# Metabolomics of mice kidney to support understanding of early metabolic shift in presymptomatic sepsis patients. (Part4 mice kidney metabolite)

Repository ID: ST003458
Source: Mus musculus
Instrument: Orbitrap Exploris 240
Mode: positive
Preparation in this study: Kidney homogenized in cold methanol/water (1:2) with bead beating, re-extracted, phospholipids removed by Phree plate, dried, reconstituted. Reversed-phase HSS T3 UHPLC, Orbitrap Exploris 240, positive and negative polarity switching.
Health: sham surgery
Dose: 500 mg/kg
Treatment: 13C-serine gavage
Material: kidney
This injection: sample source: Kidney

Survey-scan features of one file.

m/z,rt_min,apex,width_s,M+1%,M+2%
371.193,6.31,2.4e5,3,-,-
482.273,6.31,2.3e5,3,-,-
527.355,6.31,1.8e5,3,-,-
225.123,6.31,1.8e5,3,-,-
570.804,6.31,1.8e5,3,-,-
649.015,6.31,1.8e5,2,-,-
566.336,6.31,1.6e5,3,-,-
862.733,6.31,1.6e5,3,73,-
500.814,6.31,1.3e5,3,-,-
575.992,6.31,1.3e5,3,-,-
743.456,6.32,9.3e5,3,122,-
302.208,6.32,8.5e5,3,-,-
72.081,6.32,7.9e5,3,-,-
490.910,6.32,7.1e5,3,78,-
780.942,6.32,6.2e5,3,84,-
330.143,6.32,5.0e5,3,-,-
294.861,6.32,4.3e5,3,55,-
735.862,6.32,4.0e5,3,96,-
227.175,6.32,3.5e5,5,-,-
132.102,6.32,3.3e5,4,-,-
213.160,6.32,3.1e5,3,-,-
324.190,6.32,3.0e5,3,-,-
409.208,6.32,2.9e5,3,-,-
169.086,6.32,2.9e5,5,-,-
331.095,6.32,2.9e5,3,-,-
558.094,6.32,2.4e5,3,-,-
557.843,6.32,2.1e5,3,83,-
676.905,6.32,1.8e5,3,65,-
160.097,6.32,1.6e5,3,-,-
615.653,6.32,1.6e5,3,-,-
76.039,6.32,1.4e5,3,-,-
771.424,6.32,1.4e5,3,-,-
239.137,6.33,1.2e6,3,-,-
380.218,6.33,1.2e6,3,-,-
267.134,6.33,1.1e6,3,13,-
308.161,6.33,8.7e5,3,-,-
295.165,6.33,5.5e5,3,-,-
467.562,6.33,5.0e5,3,104,-
381.729,6.33,3.9e5,2,45,-
289.116,6.33,3.5e5,3,-,-
642.314,6.33,3.5e5,3,81,-
460.313,6.33,3.2e5,3,-,-
300.192,6.33,2.5e5,3,-,-
592.841,6.33,2.4e5,3,-,-
502.299,6.33,2.3e5,3,-,-
104.071,6.33,1.8e5,3,-,-
701.341,6.33,1.7e5,3,-,-
343.187,6.33,1.5e5,3,-,-
259.105,6.34,8.9e5,3,-,-
278.186,6.34,5.6e5,3,-,-
379.712,6.34,3.8e5,3,-,-
183.102,6.34,3.8e5,5,-,-
751.382,6.34,3.1e5,5,-,-
199.144,6.34,2.1e5,4,-,-
659.610,6.34,1.8e5,3,-,-
546.268,6.35,4.6e5,3,54,-
318.191,6.35,2.9e5,3,-,-
418.265,6.35,2.7e5,4,-,-
360.202,6.35,2.7e5,4,31,-
458.309,6.35,2.6e5,3,-,-
557.948,6.35,2.3e5,3,87,-
172.133,6.35,2.2e5,5,-,-
576.925,6.35,2.2e5,3,-,-
671.384,6.35,2.1e5,3,-,-
436.906,6.35,2.0e5,3,-,-
658.856,6.35,1.6e5,3,-,-
332.218,6.35,1.5e5,7,-,-
327.201,6.36,1.3e6,3,-,-
450.748,6.36,8.6e5,3,45,-
467.734,6.36,8.0e5,3,-,-
627.835,6.36,7.7e5,3,59,-
503.325,6.36,6.3e5,3,-,-
821.444,6.36,6.2e5,3,91,-
547.965,6.36,5.7e5,3,87,-
252.166,6.36,4.1e5,2,-,-
299.700,6.36,4.1e5,3,-,-
726.894,6.36,4.0e5,3,73,-
627.590,6.36,3.5e5,3,-,-
598.393,6.36,3.2e5,3,-,-
364.701,6.36,2.7e5,3,-,-
460.240,6.36,2.4e5,3,-,-
912.482,6.36,2.4e5,3,-,-
659.356,6.36,2.2e5,3,-,-
561.958,6.36,2.0e5,3,147,-
505.322,6.36,1.8e5,3,-,-
684.369,6.36,1.4e5,6,-,-
621.331,6.36,1.3e5,3,-,-
540.363,6.36,1.3e5,7,-,-
512.784,6.36,1.2e5,4,-,-
563.851,6.37,1.4e6,3,60,-
492.288,6.37,1.4e6,3,57,-
593.317,6.37,1.3e6,3,73,-
485.280,6.37,6.3e5,3,68,-
486.243,6.37,5.7e5,3,40,-
691.352,6.37,5.2e5,2,-,-
590.334,6.37,4.8e5,3,79,-
565.306,6.37,3.9e5,3,122,-
373.245,6.37,3.8e5,3,-,-
418.891,6.37,3.1e5,3,81,-
376.236,6.37,2.8e5,3,-,-
627.340,6.37,2.5e5,3,-,-
319.140,6.37,2.3e5,3,-,-
503.278,6.37,2.2e5,3,-,-
395.227,6.37,2.2e5,4,55,-
102.091,6.37,2.1e5,6,-,-
595.005,6.37,2.1e5,3,-,-
569.986,6.37,1.5e5,3,-,-
726.439,6.37,1.4e5,3,-,-
530.302,6.37,1.4e5,3,-,-
570.859,6.38,9.0e5,3,54,-
534.788,6.38,7.6e5,3,58,-
507.267,6.38,7.2e5,3,-,-
253.164,6.38,4.9e5,4,-,-
333.156,6.38,4.2e5,3,-,-
261.127,6.38,3.9e5,3,-,-
380.908,6.38,3.2e5,3,59,-
416.213,6.38,2.7e5,3,-,-
623.304,6.38,2.5e5,3,-,-
466.265,6.38,2.5e5,3,-,-
505.258,6.38,1.7e5,5,-,-
780.398,6.38,1.5e5,3,-,-
416.228,6.38,1.5e5,3,-,-
476.239,6.39,8.6e5,3,-,-
475.988,6.39,7.3e5,3,59,-
513.825,6.39,6.5e5,3,50,-
318.203,6.39,3.1e5,3,-,-
950.969,6.39,2.5e5,3,98,-
641.642,6.39,2.3e5,3,111,-
476.741,6.39,2.1e5,3,-,-
366.202,6.39,2.1e5,5,-,-
70.480,6.39,1.8e5,3,-,-
340.184,6.39,1.4e5,3,-,-
698.386,6.39,1.3e5,5,-,-
403.219,6.39,1.3e5,3,-,-
202.084,6.40,7.8e5,3,-,-
163.075,6.40,6.3e5,3,-,-
419.775,6.40,2.6e5,3,39,-
295.129,6.40,2.2e5,3,-,-
628.775,6.40,1.4e5,3,-,-
490.287,6.42,8.3e5,3,-,-
276.134,6.42,7.9e5,3,-,-
512.269,6.42,7.4e5,2,-,-
306.145,6.42,4.9e5,3,-,-
675.025,6.42,2.3e5,3,80,-
658.823,6.42,1.9e5,3,-,-
694.990,6.42,1.8e5,3,-,-
695.394,6.42,1.7e5,3,-,-
600.826,6.42,1.6e5,4,-,-
278.232,6.42,1.3e5,3,-,-
497.740,6.43,1.1e6,3,44,-
302.207,6.43,1.0e6,5,15,-
544.789,6.43,8.0e5,3,64,-
402.233,6.43,7.4e5,3,-,-
324.189,6.43,6.2e5,3,-,-
552.559,6.43,4.8e5,3,-,-
805.473,6.43,3.9e5,3,89,-
672.720,6.43,3.1e5,3,98,-
807.264,6.43,3.0e5,3,-,-
213.160,6.43,2.9e5,5,-,-
807.466,6.43,2.7e5,3,-,-
807.064,6.43,2.4e5,3,-,-
807.665,6.43,2.0e5,3,-,-
591.335,6.43,1.4e5,5,-,-
736.075,6.44,8.4e5,3,113,-
638.987,6.44,7.9e5,3,96,-
504.510,6.44,7.2e5,2,-,-
105.033,6.44,7.0e5,3,-,-
525.636,6.44,6.7e5,3,90,-
780.947,6.44,6.7e5,3,101,-
701.912,6.44,6.5e5,3,82,-
180.066,6.44,6.1e5,3,-,-
504.260,6.44,5.0e5,3,59,-
358.222,6.44,4.7e5,3,-,-
705.022,6.44,4.0e5,3,-,-
552.308,6.44,3.7e5,3,-,-
672.889,6.44,2.9e5,3,-,-
461.898,6.44,2.9e5,3,58,-
632.011,6.44,2.2e5,3,104,-
529.335,6.44,2.1e5,3,-,-
776.963,6.44,1.7e5,3,-,-
374.238,6.44,1.5e5,3,-,-
101.060,6.44,1.5e5,5,-,-
295.165,6.45,1.2e6,3,-,-
202.180,6.45,6.6e5,3,-,-
198.112,6.45,5.4e5,3,-,-
184.097,6.45,4.7e5,3,-,-
537.264,6.45,3.5e5,3,-,-
81.070,6.45,3.2e5,3,-,-
564.678,6.45,2.9e5,3,-,-
302.150,6.45,2.4e5,3,-,-
127.075,6.45,2.3e5,3,-,-
609.334,6.45,2.3e5,3,-,-
601.327,6.45,1.3e5,3,-,-
128.071,6.45,1.3e5,48,-,-
540.960,6.45,1.3e5,3,107,-
109.065,6.45,1.2e5,2,-,-
733.902,6.46,1.1e6,3,81,-
596.835,6.46,9.5e5,2,-,-
583.378,6.46,8.9e5,5,57,-
281.150,6.46,8.0e5,3,-,-
